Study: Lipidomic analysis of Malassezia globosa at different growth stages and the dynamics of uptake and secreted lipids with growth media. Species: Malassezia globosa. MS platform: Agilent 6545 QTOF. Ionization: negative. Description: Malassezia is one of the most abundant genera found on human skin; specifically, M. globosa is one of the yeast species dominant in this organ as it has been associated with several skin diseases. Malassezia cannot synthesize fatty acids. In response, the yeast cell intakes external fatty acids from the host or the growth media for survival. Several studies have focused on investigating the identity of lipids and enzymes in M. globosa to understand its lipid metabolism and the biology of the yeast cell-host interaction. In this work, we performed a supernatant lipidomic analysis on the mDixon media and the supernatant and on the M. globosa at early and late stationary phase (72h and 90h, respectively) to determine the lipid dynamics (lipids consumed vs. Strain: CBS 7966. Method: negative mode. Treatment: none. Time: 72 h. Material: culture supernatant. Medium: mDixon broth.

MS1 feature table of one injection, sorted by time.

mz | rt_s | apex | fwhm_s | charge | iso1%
428.272 | 1456 | 1.7e3 | 14 | - | -
143.901 | 1456 | 1.7e3 | 10 | - | -
444.354 | 1456 | 9.0e2 | 26 | - | -
399.312 | 1457 | 1.6e3 | 10 | - | -
488.367 | 1457 | 1.0e3 | 6 | - | -
446.320 | 1457 | 2.1e3 | 13 | - | -
462.332 | 1457 | 1.0e3 | 9 | - | -
517.321 | 1457 | 1.5e3 | 8 | - | -
756.628 | 1458 | 1.1e3 | 9 | - | -
414.311 | 1458 | 1.8e3 | 12 | - | -
543.444 | 1458 | 1.1e3 | 26 | - | -
136.892 | 1458 | 1.0e3 | 14 | - | -
472.316 | 1458 | 2.3e3 | 13 | - | -
769.622 | 1458 | 1.1e3 | 10 | - | -
490.320 | 1458 | 1.0e3 | 6 | - | -
500.311 | 1458 | 9.0e2 | 5 | - | -
559.316 | 1459 | 1.1e3 | 11 | - | -
473.365 | 1459 | 9.4e2 | 7 | - | -
241.058 | 1459 | 1.4e3 | 13 | - | -
414.328 | 1459 | 1.3e3 | 8 | - | -
543.317 | 1459 | 8.9e2 | 7 | - | -
500.365 | 1459 | 1.9e3 | 11 | - | -
1036.995 | 1459 | 1.1e3 | 17 | - | -
418.326 | 1460 | 1.9e3 | 7 | - | -
443.319 | 1460 | 1.4e3 | 7 | - | -
431.301 | 1460 | 1.1e3 | 15 | - | -
412.312 | 1460 | 2.1e3 | 9 | - | -
502.326 | 1460 | 9.2e2 | 4 | - | -
447.315 | 1460 | 2.2e3 | 12 | 1 | 46
471.334 | 1460 | 1.5e3 | 4 | - | -
312.173 | 1460 | 9.9e2 | 16 | - | -
755.625 | 1461 | 1.7e3 | 9 | - | -
502.365 | 1461 | 1.4e3 | 13 | - | -
294.181 | 1461 | 1.2e3 | 8 | - | -
118.900 | 1461 | 9.2e2 | 9 | - | -
157.016 | 1461 | 9.0e2 | 1 | - | -
1053.889 | 1461 | 1.7e3 | 4 | 1 | 91
544.318 | 1461 | 9.1e2 | 5 | - | -
248.960 | 1461 | 1.1e3 | 4 | - | -
1990.457 | 1462 | 1.4e3 | 3 | 1 | 89
501.307 | 1462 | 1.0e3 | 9 | - | -
471.382 | 1462 | 1.9e3 | 8 | - | -
428.307 | 1462 | 1.2e3 | 10 | - | -
175.874 | 1462 | 1.1e3 | 5 | - | -
265.149 | 1462 | 1.2e3 | 6 | - | -
335.013 | 1462 | 1.2e3 | 4 | - | -
503.323 | 1463 | 1.2e3 | 6 | - | -
221.155 | 1463 | 1.0e3 | 11 | - | -
1752.411 | 1463 | 1.7e3 | 26 | 1 | 77
1679.392 | 1464 | 1.1e3 | 13 | - | -
475.315 | 1464 | 9.4e2 | 11 | - | -
1027.868 | 1464 | 1.2e3 | 51 | - | -
299.203 | 1464 | 9.6e2 | 8 | - | -
104.021 | 1464 | 1.9e3 | 4 | - | -
277.055 | 1465 | 2.1e3 | 3 | - | -
275.057 | 1465 | 1.9e3 | 6 | - | -
292.055 | 1465 | 1.7e3 | 5 | - | -
261.004 | 1465 | 1.3e3 | 6 | - | -
405.099 | 1465 | 9.6e2 | 4 | - | -
190.004 | 1465 | 1.9e3 | 4 | - | -
317.107 | 1465 | 1.8e3 | 3 | - | -
404.103 | 1465 | 1.7e3 | 4 | - | -
157.012 | 1465 | 1.5e3 | 5 | - | -
304.107 | 1465 | 1.2e3 | 5 | - | -
374.111 | 1465 | 1.2e3 | 3 | - | -
146.991 | 1465 | 1.0e3 | 4 | - | -
177.002 | 1465 | 1.0e3 | 3 | - | -
375.108 | 1465 | 9.8e2 | 5 | - | -
235.023 | 1465 | 9.1e2 | 5 | - | -
289.108 | 1465 | 1.8e3 | 4 | - | -
276.058 | 1465 | 1.7e3 | 4 | - | -
172.064 | 1465 | 1.6e3 | 6 | - | -
200.059 | 1465 | 1.6e3 | 5 | - | -
203.000 | 1465 | 1.4e3 | 4 | - | -
173.061 | 1466 | 1.7e3 | 3 | - | -
305.104 | 1466 | 1.5e3 | 4 | - | -
220.053 | 1466 | 1.3e3 | 9 | - | -
136.862 | 1466 | 1.2e3 | 6 | - | -
389.159 | 1466 | 9.5e2 | 2 | - | -
288.113 | 1466 | 1.2e3 | 5 | - | -
290.071 | 1466 | 1.1e3 | 2 | - | -
191.052 | 1466 | 9.4e2 | 3 | - | -
217.053 | 1467 | 2.0e3 | 5 | - | -
713.622 | 1467 | 1.6e3 | 13 | - | -
567.381 | 1467 | 1.5e3 | 16 | 1 | 36
403.106 | 1467 | 1.3e3 | 4 | - | -
1601.375 | 1467 | 1.0e3 | 23 | - | -
448.316 | 1467 | 1.2e3 | 3 | - | -
685.548 | 1467 | 1.1e3 | 4 | - | -
503.322 | 1467 | 1.1e3 | 2 | - | -
391.103 | 1467 | 9.5e2 | 5 | - | -
713.578 | 1467 | 9.5e2 | 25 | 1 | 58
167.038 | 1467 | 1.1e3 | 8 | - | -
399.314 | 1468 | 1.5e3 | 3 | - | -
202.019 | 1468 | 1.1e3 | 6 | - | -
1602.376 | 1468 | 1.1e3 | 19 | 1 | 129
357.015 | 1468 | 1.0e3 | 10 | - | -
764.602 | 1468 | 1.8e3 | 18 | - | -
203.003 | 1468 | 1.1e3 | 3 | - | -
1749.410 | 1468 | 1.0e3 | 13 | - | -
242.177 | 1469 | 2.0e3 | 3 | - | -
1604.371 | 1469 | 1.1e3 | 19 | - | -
412.312 | 1469 | 1.1e3 | 7 | - | -
731.623 | 1469 | 1.1e3 | 3 | - | -
431.035 | 1469 | 1.0e3 | 6 | - | -
1529.354 | 1469 | 1.2e3 | 14 | - | -
503.318 | 1470 | 1.0e3 | 6 | - | -
488.368 | 1470 | 1.0e3 | 6 | - | -
528.452 | 1470 | 9.8e2 | 9 | - | -
207.010 | 1470 | 9.4e2 | 8 | - | -
447.314 | 1471 | 2.1e3 | 7 | - | -
462.315 | 1471 | 1.1e3 | 6 | - | -
157.011 | 1471 | 9.8e2 | 3 | - | -
1678.392 | 1471 | 1.5e3 | 32 | - | -
142.925 | 1471 | 1.1e3 | 4 | - | -
299.026 | 1471 | 8.9e2 | 6 | - | -
460.334 | 1472 | 1.5e3 | 5 | - | -
502.364 | 1472 | 1.4e3 | 6 | - | -
514.325 | 1472 | 1.3e3 | 7 | - | -
428.307 | 1472 | 1.0e3 | 6 | - | -
1750.412 | 1472 | 1.4e3 | 37 | 1 | 126
1754.408 | 1472 | 1.2e3 | 32 | 1 | 64
221.155 | 1473 | 9.2e2 | 5 | - | -
136.892 | 1473 | 1.1e3 | 12 | - | -
443.300 | 1473 | 9.4e2 | 3 | - | -
128.998 | 1474 | 2.1e3 | 10 | - | -
289.110 | 1474 | 1.6e3 | 4 | - | -
165.001 | 1474 | 2.3e3 | 5 | - | -
146.013 | 1474 | 1.5e3 | 2 | - | -
405.099 | 1474 | 1.5e3 | 4 | - | -
305.104 | 1474 | 1.6e3 | 3 | - | -
404.102 | 1474 | 1.5e3 | 5 | - | -
129.021 | 1474 | 1.5e3 | 5 | - | -
317.107 | 1474 | 1.2e3 | 4 | - | -
374.110 | 1474 | 1.1e3 | 7 | - | -
477.237 | 1474 | 1.0e3 | 16 | - | -
217.052 | 1475 | 2.2e3 | 6 | - | -
264.055 | 1475 | 2.1e3 | 4 | - | -
607.460 | 1475 | 1.9e3 | 23 | - | -
1177.784 | 1475 | 1.3e3 | 13 | - | -
246.065 | 1475 | 1.1e3 | 7 | - | -
479.288 | 1475 | 9.7e2 | 6 | - | -
275.058 | 1475 | 2.2e3 | 4 | - | -
156.014 | 1475 | 1.7e3 | 4 | - | -
304.107 | 1475 | 1.6e3 | 3 | - | -
157.014 | 1475 | 1.6e3 | 10 | - | -
231.047 | 1475 | 1.3e3 | 5 | - | -
132.995 | 1475 | 1.1e3 | 5 | - | -
375.108 | 1475 | 1.0e3 | 3 | - | -
203.016 | 1475 | 1.0e3 | 6 | - | -
173.061 | 1475 | 1.8e3 | 6 | - | -
112.007 | 1475 | 1.7e3 | 4 | - | -
303.055 | 1475 | 1.6e3 | 6 | - | -
175.004 | 1476 | 1.4e3 | 4 | - | -
309.174 | 1476 | 1.3e3 | 8 | - | -
202.999 | 1476 | 1.3e3 | 3 | - | -
953.664 | 1476 | 1.2e3 | 15 | 1 | 82
445.086 | 1476 | 1.0e3 | 9 | - | -
299.046 | 1476 | 1.9e3 | 8 | - | -
384.251 | 1476 | 1.0e3 | 10 | - | -
274.060 | 1476 | 1.2e3 | 8 | - | -
236.106 | 1476 | 9.1e2 | 8 | - | -
1679.391 | 1477 | 1.2e3 | 15 | - | -
429.304 | 1477 | 9.6e2 | 6 | - | -
1605.372 | 1477 | 1.3e3 | 18 | - | -
171.831 | 1477 | 9.0e2 | 5 | - | -
162.007 | 1478 | 9.0e2 | 6 | - | -
489.319 | 1478 | 1.7e3 | 4 | - | -
530.319 | 1478 | 9.6e2 | 4 | - | -
415.316 | 1479 | 2.3e3 | 5 | - | -
485.317 | 1479 | 1.1e3 | 6 | - | -
531.319 | 1479 | 9.0e2 | 3 | - | -
460.318 | 1479 | 2.3e3 | 5 | - | -
416.323 | 1479 | 1.5e3 | 3 | - | -
510.319 | 1479 | 1.2e3 | 6 | - | -
412.312 | 1479 | 1.1e3 | 3 | - | -
509.318 | 1479 | 2.1e3 | 19 | - | -
166.042 | 1479 | 1.6e3 | 16 | - | -
381.233 | 1480 | 1.4e3 | 12 | - | -
232.014 | 1480 | 1.3e3 | 2 | - | -
305.103 | 1481 | 2.2e3 | 3 | - | -
317.107 | 1481 | 1.5e3 | 4 | - | -
390.106 | 1481 | 9.5e2 | 5 | - | -
726.647 | 1481 | 8.9e2 | 12 | - | -
216.055 | 1481 | 2.0e3 | 3 | - | -
190.019 | 1481 | 1.5e3 | 9 | - | -
288.112 | 1481 | 1.3e3 | 3 | - | -
405.099 | 1481 | 9.7e2 | 6 | - | -
113.003 | 1481 | 2.2e3 | 8 | - | -
117.000 | 1481 | 1.8e3 | 3 | - | -
304.107 | 1482 | 1.8e3 | 3 | - | -
289.109 | 1482 | 1.5e3 | 2 | - | -
357.986 | 1482 | 1.3e3 | 1 | - | -
219.065 | 1482 | 1.2e3 | 5 | - | -
709.649 | 1482 | 1.1e3 | 32 | - | -
201.056 | 1482 | 1.9e3 | 4 | - | -
225.026 | 1482 | 1.9e3 | 16 | - | -
139.007 | 1482 | 1.9e3 | 11 | - | -
129.054 | 1482 | 1.7e3 | 2 | - | -
161.062 | 1482 | 8.9e2 | 4 | - | -
